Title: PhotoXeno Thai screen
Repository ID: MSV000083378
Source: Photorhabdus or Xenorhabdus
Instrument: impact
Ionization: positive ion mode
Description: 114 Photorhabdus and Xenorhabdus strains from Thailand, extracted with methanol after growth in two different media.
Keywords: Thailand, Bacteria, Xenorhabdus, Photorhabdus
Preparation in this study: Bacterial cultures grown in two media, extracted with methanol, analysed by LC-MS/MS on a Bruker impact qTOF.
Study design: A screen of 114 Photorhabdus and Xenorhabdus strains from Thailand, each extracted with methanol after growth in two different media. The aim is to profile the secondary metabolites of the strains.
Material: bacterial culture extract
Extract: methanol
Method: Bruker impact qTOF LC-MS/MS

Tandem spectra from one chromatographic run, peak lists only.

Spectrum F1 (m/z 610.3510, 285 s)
m/z	intensità
554.337	264
553.334	676
325.187	253
296.197	259
245.113	999
229.155	869
213.123	453
212.103	349
211.144	322
183.149	265

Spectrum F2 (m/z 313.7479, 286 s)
m/z	intensità
301.260	130
220.167	68
213.160	435
196.133	92
188.175	273
185.165	179
171.149	78
143.089	79
142.085	999
114.090	951

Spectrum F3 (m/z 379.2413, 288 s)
m/z	intensità
379.246	999
349.722	20
286.707	82
286.206	300
284.208	19
230.165	34
205.097	33
188.071	65
159.092	65
126.102	34

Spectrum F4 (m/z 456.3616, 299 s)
m/z	intensità
361.195	202
360.191	999
264.142	146
263.139	891
198.131	68
197.128	525
195.113	51
169.133	591
126.054	161
98.059	164

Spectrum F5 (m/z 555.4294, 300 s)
m/z	intensità
553.334	165
327.210	173
326.207	999
230.157	124
229.154	861
228.135	137
215.138	166
212.103	141
211.144	90
200.140	327

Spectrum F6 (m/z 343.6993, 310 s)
m/z	intensità
229.155	999
214.130	560
213.160	152
197.103	165
185.164	153
169.108	201
156.094	148
142.095	374
114.090	360
112.086	212

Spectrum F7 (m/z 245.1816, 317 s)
m/z	intensità
197.127	611
197.068	234
170.061	151
169.134	151
154.074	601
141.102	193
130.064	373
120.080	999
113.106	220
98.059	286

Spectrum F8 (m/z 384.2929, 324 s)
m/z	intensità
384.297	267
329.265	283
327.247	169
326.244	999
278.221	132
214.164	115
213.161	829
185.165	704
142.086	585
114.091	609

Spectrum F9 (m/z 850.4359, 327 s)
m/z	intensità
850.437	996
621.340	458
411.204	424
360.190	458
348.072	401
257.129	999
230.112	623
229.154	860
229.134	369
201.138	366

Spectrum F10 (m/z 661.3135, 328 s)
m/z	intensità
361.195	227
360.192	999
344.181	104
326.207	80
264.142	70
263.139	404
229.154	62
211.143	58
201.124	189
173.128	150

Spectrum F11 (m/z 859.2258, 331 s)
m/z	intensità
859.230	76
589.261	63
540.035	78
410.028	57
360.192	83
349.072	141
348.070	999
229.154	134
229.099	76
136.061	820

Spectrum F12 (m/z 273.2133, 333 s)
m/z	intensità
266.165	452
229.096	734
197.126	333
135.055	999
130.087	563
120.080	435
110.069	504
108.054	747
107.061	487
105.043	312

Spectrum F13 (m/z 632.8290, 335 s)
m/z	intensità
609.339	181
530.297	86
365.219	120
361.195	108
360.191	448
337.224	102
245.132	134
244.129	999
229.154	159
147.076	107

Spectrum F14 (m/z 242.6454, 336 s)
m/z	intensità
228.071	175
181.097	193
154.074	501
130.065	200
127.087	245
120.079	999
105.070	256
103.053	542
98.059	787
95.084	193

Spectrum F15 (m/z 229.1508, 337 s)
m/z	intensità
225.140	275
192.089	185
182.084	999
181.096	214
167.073	238
156.082	238
155.066	193
125.071	185
119.058	181
112.040	206

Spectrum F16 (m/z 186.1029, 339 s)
m/z	intensità
144.113	666
130.084	266
128.069	669
115.055	152
111.044	225
110.059	921
102.055	204
100.075	999
98.058	292
97.969	183

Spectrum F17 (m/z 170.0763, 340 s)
m/z	intensità
168.066	92
146.060	78
132.043	129
128.069	272
128.049	156
118.066	106
111.043	329
110.059	397
100.075	999
98.058	109

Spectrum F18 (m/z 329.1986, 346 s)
m/z	intensità
298.212	286
296.197	167
263.139	350
199.144	999
197.129	175
184.139	350
171.149	619
166.086	254
128.070	203
120.080	485

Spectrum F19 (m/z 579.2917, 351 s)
m/z	intensità
579.295	143
571.286	63
570.783	179
465.725	44
440.249	90
327.210	77
326.208	276
230.157	86
229.155	999
212.103	92

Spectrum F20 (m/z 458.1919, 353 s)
m/z	intensità
423.321	64
301.212	137
263.139	102
230.158	116
229.154	999
183.149	70
147.113	77
130.086	151
129.101	167
116.069	200

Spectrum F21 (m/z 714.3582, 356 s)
m/z	intensità
656.321	46
360.191	108
326.206	82
245.132	121
244.129	999
230.113	83
229.154	109
229.099	64
147.077	92
116.069	81

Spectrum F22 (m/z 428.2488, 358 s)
m/z	intensità
397.244	634
360.192	688
298.177	541
297.688	207
297.187	638
296.197	261
264.142	168
263.139	999
199.108	228
197.128	245

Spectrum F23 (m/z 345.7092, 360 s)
m/z	intensità
325.120	392
243.148	333
215.081	432
211.111	603
188.118	382
183.058	468
175.118	373
130.065	999
120.080	607
116.069	607

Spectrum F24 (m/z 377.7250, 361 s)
m/z	intensità
367.270	134
360.192	192
296.197	999
282.192	174
263.139	561
229.154	451
197.129	768
184.139	189
169.134	480
116.070	262

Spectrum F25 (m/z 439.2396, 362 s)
m/z	intensità
439.243	549
389.220	138
388.722	195
327.248	179
326.243	999
213.160	359
185.165	217
171.113	139
142.085	132
116.069	237

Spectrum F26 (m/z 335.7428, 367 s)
m/z	intensità
260.197	777
259.143	199
216.012	318
213.159	561
199.144	388
185.165	679
171.149	999
147.112	780
130.085	406
129.101	303

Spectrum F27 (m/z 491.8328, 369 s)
m/z	intensità
491.837	999
487.323	68
388.255	129
383.265	89
355.270	67
284.197	179
275.172	91
256.202	87
213.159	80
185.128	439

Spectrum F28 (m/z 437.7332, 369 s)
m/z	intensità
409.190	36
408.188	184
407.181	41
275.149	78
250.144	186
247.156	76
232.133	71
134.071	113
117.073	44
116.070	999

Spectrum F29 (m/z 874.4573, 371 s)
m/z	intensità
874.461	786
759.399	362
600.350	393
549.267	999
521.273	486
408.188	628
326.207	493
275.150	519
211.144	471
134.070	352

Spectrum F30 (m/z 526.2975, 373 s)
m/z	intensità
526.302	606
413.217	397
395.229	778
312.170	720
229.155	326
227.154	877
215.139	999
181.097	222
171.092	752
158.083	227

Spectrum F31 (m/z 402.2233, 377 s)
m/z	intensità
307.125	227
271.132	358
245.096	193
229.085	790
199.090	155
134.977	241
132.101	509
123.044	158
116.069	209
105.032	999

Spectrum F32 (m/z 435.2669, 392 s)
m/z	intensità
414.280	122
413.777	361
413.276	999
320.738	130
320.238	350
188.070	188
159.092	199
152.142	116
149.024	102
116.070	105

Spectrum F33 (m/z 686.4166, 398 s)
m/z	intensità
686.420	999
556.346	339
389.260	159
388.256	659
275.171	354
261.160	217
233.165	367
147.113	221
120.080	295
101.070	265

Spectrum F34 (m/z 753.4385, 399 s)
m/z	intensità
496.118	59
361.195	269
360.192	999
309.036	212
308.196	47
263.139	448
229.155	54
211.143	42
197.129	59
126.054	46

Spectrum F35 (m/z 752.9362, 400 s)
m/z	intensità
751.435	27
496.122	39
459.261	33
362.198	29
361.195	193
360.192	999
309.035	24
264.142	24
263.139	143
195.111	22

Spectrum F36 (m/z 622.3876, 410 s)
m/z	intensità
622.391	999
492.816	100
492.318	200
388.255	364
326.206	104
283.119	137
233.165	435
213.123	555
147.112	96
120.080	297

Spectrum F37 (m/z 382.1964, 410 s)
m/z	intensità
382.200	999
340.158	521
294.152	336
278.126	333
277.125	642
267.140	360
251.107	469
225.091	524
136.974	678
116.070	519

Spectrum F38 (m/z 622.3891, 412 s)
m/z	intensità
622.393	999
548.860	106
492.817	117
492.315	169
388.255	252
275.172	128
233.164	252
213.122	109
129.103	86
120.080	218

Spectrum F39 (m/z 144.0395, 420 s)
m/z	intensità
134.919	260
130.086	166
117.053	286
116.908	200
116.049	999
115.054	173
103.054	166
102.931	200
100.990	173
99.032	200

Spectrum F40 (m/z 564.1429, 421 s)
m/z	intensità
409.138	151
340.102	193
337.128	205
336.123	404
311.148	165
310.143	464
309.135	258
284.126	246
283.120	999
130.049	321

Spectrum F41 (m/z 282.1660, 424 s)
m/z	intensità
235.110	87
221.091	223
220.088	999
205.099	179
204.091	95
203.084	345
202.078	230
193.097	149
192.093	986
191.086	555

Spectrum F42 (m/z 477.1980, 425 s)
m/z	intensità
376.138	253
375.134	999
358.107	91
330.130	145
329.128	430
314.117	63
303.121	204
302.118	912
288.102	187
215.106	78

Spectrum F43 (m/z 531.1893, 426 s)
m/z	intensità
442.142	86
372.169	69
371.164	227
329.116	120
328.112	122
239.074	71
162.041	74
161.038	999
121.027	526
115.031	139

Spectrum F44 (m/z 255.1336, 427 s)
m/z	intensità
213.091	719
195.080	216
177.069	238
167.085	645
165.070	327
152.061	658
135.044	999
121.028	183
107.049	986
103.053	275

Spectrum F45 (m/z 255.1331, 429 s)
m/z	intensità
213.091	999
195.080	530
177.069	445
176.061	225
167.087	450
165.070	360
152.061	515
135.044	809
107.048	914
101.949	240

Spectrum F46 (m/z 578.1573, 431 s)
m/z	intensità
445.143	695
370.111	215
343.118	133
342.115	420
310.143	118
299.073	388
284.126	410
283.120	999
220.096	185
134.027	771

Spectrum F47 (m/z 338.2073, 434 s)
m/z	intensità
321.185	500
279.139	505
267.138	360
237.088	529
179.963	645
147.112	441
134.956	999
130.085	465
123.043	401
117.069	598

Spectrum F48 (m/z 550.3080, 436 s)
m/z	intensità
363.227	63
326.208	58
201.168	136
200.165	999
188.092	242
170.081	384
146.079	45
144.103	56
140.143	210
128.070	200

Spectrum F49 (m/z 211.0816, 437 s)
m/z	intensità
194.079	120
193.076	776
192.067	142
170.080	142
169.076	999
168.067	173
167.061	188
154.074	98
140.048	164
115.053	223

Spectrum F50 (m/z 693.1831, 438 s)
m/z	intensità
343.119	191
342.116	999
311.153	653
310.143	233
309.136	302
308.091	854
296.129	272
233.060	200
220.097	674
179.049	358

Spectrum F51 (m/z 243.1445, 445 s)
m/z	intensità
202.105	167
201.102	999
200.094	444
199.086	106
187.087	55
173.107	59
154.074	65
123.055	369
120.080	109
95.059	169

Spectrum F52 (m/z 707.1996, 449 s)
m/z	intensità
357.134	59
356.132	287
340.063	83
326.207	74
325.162	204
324.159	999
265.031	60
233.105	64
220.096	100
211.020	51

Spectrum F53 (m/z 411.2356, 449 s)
m/z	intensità
297.099	486
268.098	390
174.054	342
131.048	999
130.088	979
129.073	349
128.069	999
126.102	595
120.081	356
110.058	712

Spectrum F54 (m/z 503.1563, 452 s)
m/z	intensità
486.137	640
457.164	215
410.136	277
373.141	176
327.134	707
310.107	464
283.078	480
174.078	188
146.059	750
131.048	999

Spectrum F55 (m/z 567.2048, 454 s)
m/z	intensità
567.208	230
283.124	164
282.114	156
253.111	142
221.142	82
214.178	73
125.088	85
124.086	999
123.078	888
110.070	728

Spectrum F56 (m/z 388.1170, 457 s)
m/z	intensità
386.125	258
385.122	999
368.093	165
341.132	275
250.085	163
230.963	140
214.989	189
154.985	183
147.025	378
136.973	706

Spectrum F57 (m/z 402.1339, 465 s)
m/z	intensità
357.145	287
356.142	999
328.144	524
245.002	298
212.993	381
203.039	568
152.948	348
134.977	673
130.060	276
105.030	348

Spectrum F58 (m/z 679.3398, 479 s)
m/z	intensità
463.233	276
367.185	156
366.181	516
339.189	192
338.186	762
314.171	509
310.191	321
270.131	178
269.128	999
249.124	369

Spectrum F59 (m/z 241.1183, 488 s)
m/z	intensità
213.088	456
212.083	939
211.076	768
197.060	300
166.078	422
165.070	466
152.062	315
135.043	498
107.048	999
103.053	391

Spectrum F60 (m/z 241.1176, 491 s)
m/z	intensità
213.089	417
212.083	999
211.075	519
194.074	283
167.086	344
165.070	484
163.076	330
135.080	225
135.044	469
107.048	657

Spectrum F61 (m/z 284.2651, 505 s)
m/z	intensità
221.092	133
220.088	971
205.102	135
204.094	133
203.085	336
202.077	215
193.096	135
192.093	999
191.086	548
105.033	192

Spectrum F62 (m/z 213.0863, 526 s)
m/z	intensità
167.084	203
166.076	240
165.070	689
152.062	816
135.043	452
128.062	193
115.053	179
107.048	999
103.053	262
98.059	190

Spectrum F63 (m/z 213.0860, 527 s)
m/z	intensità
177.070	147
176.062	165
167.085	179
166.077	219
165.070	762
152.062	589
135.043	441
128.061	127
107.048	999
103.053	318

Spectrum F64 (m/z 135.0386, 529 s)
m/z	intensità
119.048	919
108.491	999
107.724	360
107.049	799
106.681	320
97.951	559

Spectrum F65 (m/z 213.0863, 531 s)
m/z	intensità
177.070	166
176.062	172
167.086	179
166.076	184
165.070	669
152.062	544
135.043	579
128.062	139
107.048	999
103.053	372

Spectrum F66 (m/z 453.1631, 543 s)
m/z	intensità
453.169	999
450.681	112
375.173	161
250.046	112
211.168	112
207.119	112
147.115	151
134.978	140
129.101	112
119.084	133

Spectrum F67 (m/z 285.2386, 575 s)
m/z	intensità
221.092	742
220.088	675
204.089	339
203.085	338
202.077	227
193.097	999
192.092	750
191.085	521
142.041	207
115.054	240

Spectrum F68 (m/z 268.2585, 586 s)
m/z	intensità
195.946	777
188.925	682
182.007	840
180.908	951
180.084	936
170.917	872
152.071	999
136.931	951
126.967	936
115.974	840

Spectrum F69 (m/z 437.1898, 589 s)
m/z	intensità
437.194	95
300.262	155
299.258	999
268.264	173
243.231	30
123.115	37
111.118	28
109.100	37
97.101	36
95.084	90

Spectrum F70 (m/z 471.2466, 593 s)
m/z	intensità
432.220	216
431.217	999
414.205	34
413.240	33
413.206	143
312.264	36
311.258	231
195.003	83
145.997	72
120.965	172

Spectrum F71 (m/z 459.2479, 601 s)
m/z	intensità
420.220	201
419.217	999
402.210	29
401.206	135
339.251	44
300.262	87
299.258	326
195.003	143
145.997	62
120.965	118

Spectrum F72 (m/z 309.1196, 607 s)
m/z	intensità
294.099	79
293.090	114
287.693	130
282.132	117
281.128	999
266.107	391
252.089	72
251.082	242
136.973	179
103.004	77

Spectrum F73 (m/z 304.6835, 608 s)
m/z	intensità
296.703	188
295.685	188
281.130	999
266.104	953
251.083	242
155.058	180
154.983	272
152.943	372
136.973	213
119.058	171

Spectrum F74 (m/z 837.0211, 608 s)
m/z	intensità
619.354	161
618.349	274
574.392	180
455.287	846
357.220	184
356.219	999
338.208	210
328.224	229
243.133	178
217.152	480

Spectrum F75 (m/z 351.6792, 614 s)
m/z	intensità
331.187	180
330.685	763
322.181	347
321.683	999
313.179	367
312.676	828
284.140	147
256.136	162
205.090	178
202.101	169

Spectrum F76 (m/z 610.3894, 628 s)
m/z	intensità
610.394	999
608.499	27
608.378	370
582.396	39
580.371	51
495.128	30
488.277	35
325.277	29
269.983	30
167.979	44

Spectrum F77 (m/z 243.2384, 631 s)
m/z	intensità
243.242	458
233.081	141
192.085	124
186.219	269
154.073	196
151.044	127
148.076	124
120.080	999
105.068	258
98.059	351

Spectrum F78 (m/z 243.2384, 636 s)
m/z	intensità
220.104	226
215.018	213
186.221	999
162.974	258
154.071	947
132.078	226
128.067	232
120.079	838
116.062	213
98.061	271

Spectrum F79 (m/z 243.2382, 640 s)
m/z	intensità
191.089	142
186.220	174
154.076	127
153.065	138
137.937	142
136.930	127
121.083	134
120.080	999
112.992	120
98.058	450

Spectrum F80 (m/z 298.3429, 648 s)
m/z	intensità
298.347	999
296.231	45
295.227	223
239.165	23
225.148	29
220.086	19
178.078	12
137.097	14
95.083	26
95.048	15

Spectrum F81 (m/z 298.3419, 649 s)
m/z	intensità
296.265	75
296.231	207
295.227	999
269.306	73
225.147	63
205.095	59
203.086	73
120.079	77
115.054	72
95.085	107

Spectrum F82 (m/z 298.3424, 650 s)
m/z	intensità
298.347	999
296.230	45
295.226	107
268.301	14
253.181	14
249.866	10
220.088	10
136.932	10
105.068	15
105.045	10

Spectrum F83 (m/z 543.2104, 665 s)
m/z	intensità
543.213	999
541.252	245
450.205	147
449.262	47
449.204	295
430.126	46
249.091	52
234.987	76
212.100	48
198.975	344

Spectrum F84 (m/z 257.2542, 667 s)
m/z	intensità
254.243	51
214.092	48
201.239	260
200.236	999
172.988	51
168.078	84
167.074	386
154.063	74
117.957	54
101.951	51

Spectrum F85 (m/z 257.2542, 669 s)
m/z	intensità
201.243	117
200.237	999
182.082	126
168.080	93
167.072	119
166.065	143
143.072	87
135.044	111
107.050	85
101.949	154

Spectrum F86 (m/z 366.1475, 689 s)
m/z	intensità
366.152	999
337.114	27
336.104	34
324.102	60
323.098	250
309.078	18
308.074	155
294.059	24
267.047	20
227.088	18

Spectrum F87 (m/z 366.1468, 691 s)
m/z	intensità
366.152	999
337.112	90
336.104	115
324.102	40
323.097	146
322.090	37
310.090	32
308.073	99
239.052	25
227.089	25

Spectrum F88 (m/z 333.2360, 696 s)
m/z	intensità
320.818	739
281.123	826
253.150	847
214.989	673
208.968	804
185.161	999
143.074	804
138.066	847
135.052	782
119.084	652

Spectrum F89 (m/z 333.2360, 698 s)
m/z	intensità
333.239	999
252.855	76
213.156	116
185.164	123
179.969	78
171.149	102
156.944	87
154.947	83
129.101	61
107.966	63

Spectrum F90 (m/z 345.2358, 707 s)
m/z	intensità
345.240	999
342.273	99
341.268	412
298.856	102
280.996	99
240.232	104
229.008	133
205.100	99
143.999	96
97.072	96

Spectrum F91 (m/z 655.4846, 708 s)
m/z	intensità
363.250	19
351.250	12
347.247	15
346.244	125
345.240	544
341.264	21
335.246	25
334.244	176
333.240	999

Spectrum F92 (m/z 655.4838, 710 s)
m/z	intensità
363.252	17
351.250	38
349.210	13
346.243	135
345.240	628
341.265	18
335.246	28
334.244	204
333.240	999
175.035	23

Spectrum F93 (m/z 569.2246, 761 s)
m/z	intensità
569.230	999
527.208	32
446.204	21
444.205	21
371.222	36
264.874	24
226.952	24
184.890	38
175.032	80
158.965	54

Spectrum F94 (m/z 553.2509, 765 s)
m/z	intensità
553.256	999
420.185	12
419.182	35
288.201	16
287.195	119
266.205	9
119.085	12

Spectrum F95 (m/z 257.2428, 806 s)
m/z	intensità
238.157	247
168.076	380
167.072	999
166.068	314
103.076	252
102.063	219
101.057	266
97.099	457
97.063	328
95.084	947

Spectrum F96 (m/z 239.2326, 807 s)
m/z	intensità
208.108	203
188.070	180
153.970	233
133.975	248
130.064	218
123.129	255
117.957	376
105.067	195
97.099	233
95.085	999

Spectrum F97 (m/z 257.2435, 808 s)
m/z	intensità
168.076	152
167.072	999
166.064	183
123.116	120
111.078	131
109.099	150
103.075	463
97.099	212
97.064	199
95.084	224

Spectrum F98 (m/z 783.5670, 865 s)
m/z	intensità
415.272	19
414.269	132
413.266	555
395.303	31
394.301	208
393.297	999
301.141	43
189.016	10

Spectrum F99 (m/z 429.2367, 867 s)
m/z	intensità
427.341	220
427.243	239
426.417	138
426.359	121
393.298	183
226.953	295
175.037	124
158.964	999
145.063	98
103.952	118

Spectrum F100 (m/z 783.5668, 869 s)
m/z	intensità
415.271	18
414.269	152
413.266	558
395.304	28
394.301	241
393.297	999
302.146	10
301.140	45
281.172	16

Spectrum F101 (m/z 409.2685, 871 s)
m/z	intensità
406.354	84
302.148	139
301.140	999
190.020	69
189.015	351
175.034	364
172.006	56
171.003	181
135.002	105
107.965	61

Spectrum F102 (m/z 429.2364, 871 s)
m/z	intensità
427.251	497
247.063	261
226.952	629
210.991	162
196.977	184
194.998	394
179.001	999
165.986	186
164.986	497
158.964	789
